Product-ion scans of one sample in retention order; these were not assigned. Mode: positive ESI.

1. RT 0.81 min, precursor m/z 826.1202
	ion 188.0699: 29
	ion 189.0741: 4
	ion 205.0964: 14
	ion 622.0296: 100
	ion 623.0306: 15

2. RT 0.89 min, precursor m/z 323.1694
	ion 117.0352: 11
	ion 120.0790: 5
	ion 129.1130: 4
	ion 142.0647: 4
	ion 144.0807: 48
	ion 145.0291: 53
	ion 145.0844: 5
	ion 146.0324: 9
	ion 147.1213: 9
	ion 149.0580: 6
	ion 160.0750: 9
	ion 177.0091: 4
	ion 177.0545: 100
	ion 178.0587: 9
	ion 181.0967: 7
	ion 276.1219: 4
	ion 305.1432: 5
	ion 323.1735: 8

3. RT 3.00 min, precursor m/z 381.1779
	ion 131.1254: 9
	ion 147.1243: 59
	ion 173.1036: 35
	ion 189.0528: 20
	ion 201.0546: 9
	ion 207.0657: 11
	ion 235.0784: 10
	ion 263.0740: 11
	ion 267.1032: 14
	ion 277.0839: 12
	ion 278.0556: 14
	ion 293.0805: 74
	ion 294.0862: 12
	ion 295.0961: 97
	ion 296.1013: 23
	ion 299.1595: 45
	ion 321.0773: 100
	ion 322.0814: 35

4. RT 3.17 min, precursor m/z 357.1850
	ion 97.0306: 9
	ion 98.0595: 11
	ion 114.1017: 9
	ion 131.1280: 36
	ion 157.1086: 47
	ion 235.0750: 10
	ion 237.0891: 13
	ion 247.0715: 16
	ion 247.1368: 8
	ion 263.0692: 39
	ion 264.0725: 8
	ion 265.0861: 99
	ion 266.0870: 16
	ion 276.1580: 43
	ion 291.0651: 100
	ion 292.0698: 14
	ion 336.1608: 8
	ion 357.1830: 10

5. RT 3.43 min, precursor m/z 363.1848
	ion 98.0594: 19
	ion 131.1297: 20
	ion 157.1089: 32
	ion 204.0977: 36
	ion 235.0753: 21
	ion 263.0704: 17
	ion 267.1007: 25
	ion 275.1711: 41
	ion 277.0862: 16
	ion 278.0562: 44
	ion 293.0810: 100
	ion 294.0851: 19
	ion 295.0970: 96
	ion 296.1006: 20
	ion 301.1513: 21
	ion 321.0764: 65
	ion 322.0783: 17
	ion 363.1879: 22

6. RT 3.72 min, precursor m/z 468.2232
	ion 110.0716: 12
	ion 116.0720: 4
	ion 120.0837: 7
	ion 136.0752: 7
	ion 157.1083: 5
	ion 198.0926: 5
	ion 219.1346: 5
	ion 263.0717: 5
	ion 277.0872: 5
	ion 278.0571: 5
	ion 293.0799: 33
	ion 294.0850: 7
	ion 295.0965: 17
	ion 321.0759: 100
	ion 322.0787: 22
	ion 323.0877: 4
	ion 409.1833: 6
	ion 468.2233: 30

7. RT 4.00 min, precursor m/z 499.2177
	ion 145.0286: 22
	ion 157.1080: 10
	ion 177.0547: 100
	ion 178.0582: 11
	ion 234.1116: 33
	ion 235.1159: 5
	ion 248.1272: 5
	ion 305.1870: 7
	ion 322.2121: 32
	ion 323.2182: 7
	ion 325.1049: 6
	ion 351.0851: 4
	ion 481.2354: 18
	ion 482.2365: 5
	ion 499.2214: 13

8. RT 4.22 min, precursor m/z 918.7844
	ion 86.0975: 55
	ion 136.0727: 40
	ion 182.0808: 42
	ion 187.1423: 39
	ion 198.1201: 43
	ion 214.1215: 36
	ion 226.1207: 78
	ion 233.1271: 73
	ion 254.1470: 70
	ion 261.1234: 55
	ion 262.1228: 31
	ion 300.1218: 37
	ion 344.1631: 43
	ion 362.1721: 100
	ion 746.8998: 44
	ion 747.3937: 38
	ion 916.5390: 33
	ion 918.7795: 87

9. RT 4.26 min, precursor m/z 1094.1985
	ion 183.1135: 11
	ion 200.1390: 100
	ion 228.1344: 55
	ion 229.0926: 19
	ion 233.1288: 15
	ion 261.1239: 22
	ion 300.1328: 18
	ion 325.1499: 11
	ion 342.1767: 24
	ion 344.1622: 15
	ion 362.1700: 16
	ion 456.2270: 14
	ion 510.2288: 14
	ion 527.2590: 27
	ion 581.2733: 11
	ion 598.2972: 12
	ion 1088.5182: 13
	ion 1094.1954: 51

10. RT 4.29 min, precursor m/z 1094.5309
	ion 183.1129: 20
	ion 200.1383: 100
	ion 201.1281: 9
	ion 201.1442: 13
	ion 228.1334: 66
	ion 233.1275: 25
	ion 261.1239: 24
	ion 300.1269: 13
	ion 342.1754: 17
	ion 344.1595: 20
	ion 362.1713: 26
	ion 413.2128: 9
	ion 456.2212: 10
	ion 457.2193: 8
	ion 510.2303: 11
	ion 527.2586: 27
	ion 528.2542: 15
	ion 1094.5332: 47

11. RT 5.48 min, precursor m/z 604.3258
	ion 250.1777: 100
	ion 251.1795: 14
	ion 377.1362: 24
	ion 378.1400: 7

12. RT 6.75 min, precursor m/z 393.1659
	ion 227.0299: 17
	ion 255.0231: 100
	ion 256.0234: 10
	ion 325.0992: 6
	ion 375.1544: 6
	ion 393.1643: 64

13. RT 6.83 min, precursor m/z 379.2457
	ion 149.0127: 5
	ion 319.2248: 26
	ion 379.2444: 100

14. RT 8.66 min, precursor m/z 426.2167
	ion 365.1980: 100

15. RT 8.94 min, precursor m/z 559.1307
	ion 223.0647: 6
	ion 224.0593: 6
	ion 225.0432: 6
	ion 225.0588: 7
	ion 226.0447: 3
	ion 227.0404: 5
	ion 285.0063: 3
	ion 288.0107: 3
	ion 299.0662: 8
	ion 300.0583: 4
	ion 301.0628: 6
	ion 355.0696: 3
	ion 356.0675: 4
	ion 357.0735: 9
	ion 559.1298: 100

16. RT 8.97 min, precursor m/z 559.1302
	ion 223.0600: 9
	ion 224.0636: 6
	ion 225.0479: 7
	ion 226.0427: 5
	ion 227.0372: 8
	ion 285.0138: 7
	ion 287.0042: 5
	ion 299.0620: 5
	ion 300.0593: 8
	ion 301.0604: 9
	ion 356.0726: 6
	ion 357.0609: 9
	ion 559.1315: 100

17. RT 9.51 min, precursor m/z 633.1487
	ion 223.0635: 9
	ion 224.0671: 5
	ion 225.0583: 10
	ion 285.0106: 7
	ion 286.0148: 3
	ion 299.0612: 11
	ion 300.0666: 6
	ion 301.0605: 8
	ion 355.0685: 15
	ion 356.0700: 10
	ion 357.0667: 25
	ion 358.0668: 9
	ion 359.0278: 5
	ion 360.0243: 3
	ion 361.0273: 7
	ion 362.0262: 4
	ion 373.0960: 6
	ion 633.1512: 100

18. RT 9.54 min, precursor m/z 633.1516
	ion 223.0637: 13
	ion 224.0667: 4
	ion 225.0539: 7
	ion 227.0412: 6
	ion 285.0091: 9
	ion 286.0074: 6
	ion 287.0109: 7
	ion 299.0592: 8
	ion 300.0649: 5
	ion 301.0628: 6
	ion 355.0690: 9
	ion 356.0702: 10
	ion 357.0673: 26
	ion 358.0671: 5
	ion 359.0276: 4
	ion 361.0274: 7
	ion 373.1006: 5
	ion 633.1502: 100

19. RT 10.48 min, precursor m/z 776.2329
	ion 167.0531: 15
	ion 223.0637: 38
	ion 225.0406: 14
	ion 285.0127: 17
	ion 297.0799: 14
	ion 299.0625: 47
	ion 301.0585: 11
	ion 355.0711: 100
	ion 356.0721: 30
	ion 357.0690: 21
	ion 359.0266: 36
	ion 360.0273: 17
	ion 371.1024: 33
	ion 372.1002: 17
	ion 373.0903: 15
	ion 429.0885: 27
	ion 430.0910: 14
	ion 445.1158: 13

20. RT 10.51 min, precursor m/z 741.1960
	ion 149.0441: 35
	ion 167.0544: 38
	ion 221.0844: 13
	ion 225.0428: 26
	ion 239.0952: 50
	ion 281.0493: 14
	ion 285.0077: 12
	ion 299.0614: 100
	ion 300.0640: 27
	ion 301.0617: 17
	ion 344.9760: 19
	ion 355.0696: 31
	ion 356.0747: 11
	ion 359.0271: 70
	ion 360.0283: 21
	ion 415.0381: 27
	ion 416.0371: 11
	ion 429.0875: 12

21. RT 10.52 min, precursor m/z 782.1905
	ion 223.0605: 8
	ion 284.8167: 5
	ion 285.0068: 5
	ion 287.0063: 8
	ion 299.0625: 14
	ion 300.0645: 5
	ion 301.0622: 9
	ion 302.0533: 6
	ion 355.0739: 10
	ion 356.0677: 17
	ion 357.0699: 19
	ion 358.0708: 12
	ion 359.0297: 6
	ion 360.0216: 6
	ion 361.0262: 7
	ion 431.0898: 6
	ion 432.0938: 6
	ion 782.1888: 100

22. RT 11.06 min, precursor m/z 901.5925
	ion 229.1424: 4
	ion 307.2581: 3
	ion 417.2462: 5
	ion 533.3236: 4
	ion 591.3773: 4
	ion 649.4081: 5
	ion 899.1172: 4
	ion 899.6243: 3
	ion 901.5978: 100

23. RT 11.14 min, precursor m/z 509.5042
	ion 226.2157: 12
	ion 253.2650: 9
	ion 254.2468: 100
	ion 255.2498: 25
	ion 271.2694: 5
	ion 281.2966: 6
	ion 282.2808: 75
	ion 283.2834: 17
	ion 299.3057: 15
	ion 310.3071: 9
	ion 311.3155: 5

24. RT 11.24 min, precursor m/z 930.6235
	ion 87.0458: 3
	ion 158.1298: 2
	ion 307.2656: 2
	ion 337.1641: 2
	ion 417.2354: 4
	ion 475.2911: 4
	ion 575.5157: 3
	ion 591.3651: 6
	ion 649.4167: 3
	ion 765.4980: 5
	ion 877.7294: 8
	ion 928.1424: 4
	ion 928.6573: 3
	ion 930.6208: 100

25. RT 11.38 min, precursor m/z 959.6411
	ion 307.2543: 3
	ion 417.2473: 6
	ion 475.2899: 3
	ion 591.3707: 6
	ion 649.4177: 5
	ion 707.4557: 4
	ion 765.4882: 7
	ion 823.5323: 6
	ion 824.5577: 4
	ion 877.7278: 3
	ion 881.5660: 3
	ion 940.6223: 3
	ion 957.6591: 4
	ion 959.6403: 100

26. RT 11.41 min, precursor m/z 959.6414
	ion 87.0453: 3
	ion 99.0799: 4
	ion 157.1236: 3
	ion 200.1174: 3
	ion 258.1652: 4
	ion 649.4156: 6
	ion 707.4580: 5
	ion 708.4510: 3
	ion 765.4894: 3
	ion 766.4953: 4
	ion 823.5267: 3
	ion 824.5425: 3
	ion 877.7300: 4
	ion 903.7222: 3
	ion 957.1719: 4
	ion 957.6577: 4
	ion 959.6413: 100

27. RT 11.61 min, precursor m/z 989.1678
	ion 99.0815: 4
	ion 115.0766: 4
	ion 417.2420: 3
	ion 475.2904: 5
	ion 534.3252: 3
	ion 707.4393: 5
	ion 765.4941: 8
	ion 823.5437: 5
	ion 824.5347: 3
	ion 881.5929: 4
	ion 939.6284: 4
	ion 965.6685: 4
	ion 986.1786: 3
	ion 986.6816: 6
	ion 987.1916: 4
	ion 989.1597: 100

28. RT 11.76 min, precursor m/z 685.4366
	ion 685.4365: 100

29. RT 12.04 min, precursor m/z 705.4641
	ion 423.7759: 6
	ion 481.3029: 10
	ion 510.3293: 13
	ion 551.3358: 9
	ion 690.1272: 8
	ion 690.4641: 15
	ion 705.4647: 100

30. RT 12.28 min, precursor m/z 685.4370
	ion 685.3636: 6
	ion 685.4363: 100
	ion 685.6070: 4

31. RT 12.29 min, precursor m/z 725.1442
	ion 551.3287: 6
	ion 663.4507: 6
	ion 685.4358: 63
	ion 686.4376: 33
	ion 687.4501: 7
	ion 709.8144: 7
	ion 725.1439: 100

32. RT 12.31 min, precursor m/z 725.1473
	ion 425.2073: 6
	ion 452.2800: 8
	ion 481.2971: 7
	ion 495.2620: 5
	ion 607.3972: 5
	ion 685.4375: 66
	ion 686.4417: 38
	ion 687.4431: 7
	ion 707.4482: 7
	ion 708.4586: 5
	ion 709.7880: 5
	ion 710.1514: 7
	ion 725.1490: 100

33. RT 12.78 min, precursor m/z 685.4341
	ion 685.4376: 100

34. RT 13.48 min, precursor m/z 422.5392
	ion 112.9891: 14
	ion 129.0172: 43
	ion 131.0014: 45
	ion 149.0129: 100
	ion 167.0232: 29
	ion 185.0883: 14
	ion 355.1862: 16
	ion 357.2036: 19
	ion 365.1879: 14
	ion 375.2153: 24
	ion 393.9678: 14

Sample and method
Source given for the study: food metagenome
Instrument: maXis
Preparation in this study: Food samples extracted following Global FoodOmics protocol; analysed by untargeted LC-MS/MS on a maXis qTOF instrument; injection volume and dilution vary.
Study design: A large collection of diverse food and beverage samples analysed by untargeted LC-MS/MS under the Global FoodOmics protocol. The data are used to build a food chemical inventory and molecular family trees (Qemistree). There is no experimental intervention.
Material: Pilsner beer
Method: dilution 1x
Data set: GFOP - subsets - Qemistree
Keywords: food, global foodomics
